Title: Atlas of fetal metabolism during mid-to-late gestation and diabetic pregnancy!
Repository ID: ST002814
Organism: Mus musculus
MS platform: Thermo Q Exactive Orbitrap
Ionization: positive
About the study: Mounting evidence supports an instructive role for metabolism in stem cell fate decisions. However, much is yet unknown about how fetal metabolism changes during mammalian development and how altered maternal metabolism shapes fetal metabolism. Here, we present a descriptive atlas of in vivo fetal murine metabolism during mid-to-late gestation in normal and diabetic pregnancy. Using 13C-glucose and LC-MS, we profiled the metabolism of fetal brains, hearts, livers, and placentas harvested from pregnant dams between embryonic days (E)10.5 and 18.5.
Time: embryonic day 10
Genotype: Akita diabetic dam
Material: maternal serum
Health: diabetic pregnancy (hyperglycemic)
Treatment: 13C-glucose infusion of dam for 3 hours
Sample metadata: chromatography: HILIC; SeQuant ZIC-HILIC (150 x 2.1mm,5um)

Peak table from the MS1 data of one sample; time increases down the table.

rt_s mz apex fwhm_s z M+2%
385 247.1279 1.1e5 16 - -
385 213.0629 1.0e5 19 - -
385 875.3293 5.7e4 29 - -
385 873.9279 5.4e4 41 2 -
385 260.0730 5.2e4 19 - -
385 112.0757 4.7e4 23 - -
385 385.1275 4.7e4 16 - -
385 116.1433 3.7e4 26 - -
385 875.5299 3.2e4 22 - -
385 306.0242 2.7e4 60 - -
385 298.0943 2.6e4 19 - -
385 203.1829 2.0e4 28 - -
385 250.0734 1.7e4 13 - -
385 111.0553 1.6e4 16 - -
388 163.0530 2.1e5 66 - -
388 276.1431 8.0e4 16 - -
388 175.1319 7.5e4 19 - -
388 230.1014 7.0e4 26 - -
388 170.0418 6.7e4 13 - -
388 144.9817 5.8e4 94 - -
388 147.0219 5.4e4 19 - -
388 104.0425 4.4e4 26 - -
388 261.1200 2.6e4 57 - -
388 719.2369 2.5e4 19 - -
388 396.9144 2.2e4 16 - -
388 189.1130 1.5e4 19 - -
391 133.0968 6.0e4 19 - -
391 104.0821 4.7e4 29 - -
391 274.1094 4.5e4 23 - -
391 192.1225 3.3e4 16 - -
391 150.0756 2.8e4 29 - -
391 419.1365 1.9e4 13 - -
391 156.1014 1.7e4 13 - -
394 199.0359 1.3e5 26 - -
394 158.1171 1.1e5 26 - -
394 342.2009 6.9e4 19 - -
394 262.1277 6.0e4 16 - -
394 247.0569 5.9e4 19 - -
394 402.1037 4.3e4 16 - -
394 302.0986 4.2e4 13 - -
